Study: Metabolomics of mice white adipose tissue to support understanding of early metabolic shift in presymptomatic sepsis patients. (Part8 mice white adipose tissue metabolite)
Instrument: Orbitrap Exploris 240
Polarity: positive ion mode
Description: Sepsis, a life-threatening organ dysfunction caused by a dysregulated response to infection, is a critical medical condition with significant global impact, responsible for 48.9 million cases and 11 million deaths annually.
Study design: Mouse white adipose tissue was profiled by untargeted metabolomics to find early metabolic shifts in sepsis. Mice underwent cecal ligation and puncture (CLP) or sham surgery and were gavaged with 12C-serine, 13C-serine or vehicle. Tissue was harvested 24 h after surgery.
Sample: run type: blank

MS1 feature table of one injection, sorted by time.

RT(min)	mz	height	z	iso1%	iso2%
13.25	552.484	7.0e4	-	-	-
13.25	135.102	6.5e4	-	-	-
13.25	422.311	5.9e4	-	-	-
13.25	311.295	5.8e4	-	-	-
13.25	185.154	5.7e4	-	-	-
13.25	281.211	5.4e4	-	-	-
13.25	347.125	5.0e4	-	-	-
13.26	471.796	6.7e4	-	-	-
13.26	237.148	5.2e4	-	-	-
13.27	206.988	7.2e4	-	-	-
13.27	70.073	7.1e4	-	-	-
13.27	129.048	6.1e4	-	-	-
13.27	157.084	5.7e4	-	-	-
13.28	93.070	5.7e4	-	-	-
13.28	319.284	5.5e4	-	-	-
13.29	608.386	6.9e4	-	-	-
13.29	158.962	6.3e4	-	-	-
13.29	158.118	6.3e4	-	-	-
13.29	434.852	5.9e4	-	-	-
13.29	716.437	4.9e4	-	-	-
13.31	337.272	7.5e4	-	-	-
13.31	518.812	6.8e4	-	-	-
13.31	225.185	6.5e4	-	-	-
13.31	221.154	5.7e4	-	-	-
13.31	257.248	5.3e4	-	-	-
13.32	229.143	7.0e4	-	-	-
13.32	278.246	5.6e4	-	-	-
13.33	631.393	7.9e4	-	-	-
13.33	139.075	7.7e4	-	-	-
13.33	287.269	7.5e4	-	-	-
13.33	168.102	7.0e4	-	-	-
13.33	350.327	6.8e4	-	-	-
13.33	245.051	5.5e4	-	-	-
13.34	540.447	2.8e5	-	-	-
13.34	656.495	7.3e4	-	-	-
13.34	431.777	6.8e4	-	-	-
13.34	144.102	6.2e4	-	-	-
13.36	340.348	6.2e4	-	-	-
13.36	114.055	5.7e4	-	-	-
13.36	285.206	5.7e4	-	-	-
13.37	119.086	6.9e4	-	-	-
13.37	185.154	6.5e4	-	-	-
13.37	348.311	6.4e4	-	-	-
13.37	184.144	6.2e4	-	-	-
13.37	308.279	5.4e4	-	-	-
13.37	88.022	5.1e4	-	-	-
13.38	541.450	9.7e4	-	-	-
13.38	279.232	6.9e4	-	-	-
13.38	384.838	5.5e4	-	-	-
13.38	246.243	5.2e4	-	-	-
13.39	491.309	7.7e4	-	-	-
13.39	106.086	7.7e4	-	-	-
13.39	355.287	6.1e4	-	-	-
13.40	496.421	2.8e5	1	32	-
13.40	543.842	1.1e5	-	-	-
13.40	609.881	6.5e4	-	-	-
13.40	453.398	6.5e4	-	-	-
13.40	595.372	6.3e4	-	-	-
13.40	376.819	5.9e4	-	-	-
13.41	213.160	8.2e4	-	-	-
13.41	684.203	6.6e4	-	-	-
13.41	127.112	6.6e4	-	-	-
13.41	469.329	6.4e4	-	-	-
13.41	315.253	6.4e4	-	-	-
13.41	701.410	6.2e4	-	-	-
13.41	230.183	6.1e4	-	-	-
13.41	614.483	5.3e4	-	-	-
13.43	612.468	9.8e4	-	-	-
13.43	319.284	7.9e4	-	-	-
13.43	148.097	6.7e4	-	-	-
13.43	203.107	6.5e4	-	-	-
13.43	155.118	5.3e4	-	-	-
13.44	153.127	7.7e4	-	-	-
13.44	304.942	7.2e4	-	-	-
13.44	489.314	6.9e4	-	-	-
13.44	246.178	6.7e4	-	-	-
13.44	300.290	6.6e4	-	-	-
13.45	521.773	7.3e4	-	-	-
13.45	719.703	6.6e4	-	-	-
13.45	135.969	5.1e4	-	-	-
13.46	452.395	2.2e5	-	-	-
13.46	127.075	8.0e4	-	-	-
13.46	154.123	6.5e4	-	-	-
13.46	397.271	5.7e4	-	-	-
13.46	454.767	5.6e4	-	-	-
13.46	168.102	5.5e4	-	-	-
13.46	114.066	4.9e4	-	-	-
13.46	433.332	4.6e4	-	-	-
13.47	422.804	5.2e4	-	-	-
13.48	181.987	6.7e4	-	-	-
13.48	177.956	6.5e4	-	-	-
13.48	121.954	5.6e4	-	-	-
13.49	313.310	6.8e4	-	-	-
13.49	67.054	6.0e4	-	-	-
13.49	352.160	5.6e4	-	-	-
13.49	114.055	5.5e4	-	-	-
13.50	568.442	1.3e5	-	-	-
13.50	272.258	8.8e4	-	-	-
13.50	256.300	7.6e4	-	-	-
13.50	230.183	7.2e4	-	-	-
13.50	469.329	6.6e4	-	-	-
13.50	230.890	6.5e4	-	-	-
13.50	522.597	6.0e4	-	-	-
13.50	522.753	5.8e4	-	-	-
13.50	684.203	5.5e4	-	-	-
13.51	532.710	8.1e4	-	-	-
13.51	508.457	6.9e4	-	-	-
13.51	177.112	6.3e4	-	-	-
13.51	445.288	6.0e4	-	-	-
13.52	573.358	8.3e4	-	-	-
13.52	183.174	7.2e4	-	-	-
13.52	163.112	5.1e4	-	-	-
13.52	391.342	4.7e4	-	-	-
13.54	380.814	5.9e4	-	-	-
13.54	135.102	4.8e4	-	-	-
13.55	427.391	1.9e5	1	26	-
13.55	477.301	8.6e4	-	-	-
13.55	549.507	7.8e4	-	-	-
13.55	337.932	5.8e4	-	-	-
13.55	125.107	5.8e4	-	-	-
13.55	167.070	5.8e4	-	-	-
13.55	350.326	5.8e4	-	-	-
13.56	303.289	1.4e5	-	-	-
13.56	136.990	7.6e4	-	-	-
13.56	653.406	6.0e4	-	-	-
13.56	700.262	5.8e4	-	-	-
13.57	467.301	7.7e4	-	-	-
13.57	233.175	5.7e4	-	-	-
13.57	269.174	4.8e4	-	-	-
13.58	206.988	7.0e4	-	-	-
13.58	70.073	6.5e4	-	-	-
13.58	184.144	6.2e4	-	-	-
13.58	270.279	6.1e4	-	-	-
13.58	221.154	5.7e4	-	-	-
13.58	369.384	5.6e4	-	-	-
13.58	97.101	4.7e4	-	-	-
13.59	716.437	7.2e4	-	-	-
13.59	103.050	6.1e4	-	-	-
13.59	347.125	5.7e4	-	-	-
13.60	168.102	6.6e4	-	-	-
13.60	434.852	6.2e4	-	-	-
13.60	285.206	6.2e4	-	-	-
13.60	157.086	5.5e4	-	-	-
13.61	601.374	7.5e4	-	-	-
13.62	524.415	1.2e5	-	-	-
13.62	481.817	7.8e4	-	-	-
13.62	445.288	7.4e4	-	-	-
13.63	297.242	7.2e4	-	-	-
13.63	207.159	7.1e4	-	-	-
13.63	587.868	5.4e4	-	-	-
13.65	702.214	1.0e5	-	-	-
13.65	703.214	8.4e4	-	-	-
13.65	614.484	5.9e4	-	-	-
13.66	503.799	7.9e4	-	-	-
13.66	199.133	7.3e4	-	-	-
13.66	532.710	6.5e4	-	-	-
13.66	313.310	6.1e4	-	-	-
13.66	440.267	5.9e4	-	-	-
13.66	304.905	5.5e4	-	-	-
13.67	245.051	7.3e4	-	-	-
13.67	103.050	6.8e4	-	-	-
13.67	177.956	6.8e4	-	-	-
13.67	152.969	6.6e4	-	-	-
13.67	609.881	5.9e4	-	-	-
13.67	672.411	5.9e4	-	-	-
13.68	367.376	7.6e4	-	-	-
13.68	243.195	7.3e4	-	-	-
13.68	431.777	7.0e4	-	-	-
13.68	135.969	5.3e4	-	-	-
13.69	172.170	6.0e4	-	-	-
13.69	67.054	5.9e4	-	-	-
13.69	268.227	5.5e4	-	-	-
13.69	355.287	5.3e4	-	-	-
13.69	144.102	5.3e4	-	-	-
13.69	308.280	5.2e4	-	-	-
13.70	469.295	9.3e4	-	-	-
13.70	192.008	6.4e4	-	-	-
13.70	471.795	6.4e4	-	-	-
13.70	348.311	6.3e4	-	-	-
13.70	376.819	6.2e4	-	-	-
13.71	480.390	1.1e5	-	-	-
13.71	369.384	7.4e4	-	-	-
13.71	350.326	7.4e4	-	-	-
13.71	287.269	7.0e4	-	-	-
13.71	481.891	6.9e4	-	-	-
13.71	143.107	6.8e4	-	-	-
13.71	225.185	6.4e4	-	-	-
13.71	88.022	6.2e4	-	-	-
13.71	554.411	5.9e4	-	-	-
13.71	380.301	5.8e4	-	-	-
13.72	672.526	1.3e5	-	-	-
13.72	543.842	9.0e4	-	-	-
13.72	694.496	8.3e4	-	-	-
13.72	270.279	7.9e4	-	-	-
13.72	84.044	7.8e4	-	-	-
13.72	73.969	6.2e4	-	-	-
13.72	187.133	5.5e4	-	-	-
13.72	591.496	5.2e4	-	-	-
13.73	207.159	7.6e4	-	-	-
13.73	199.133	6.6e4	-	-	-
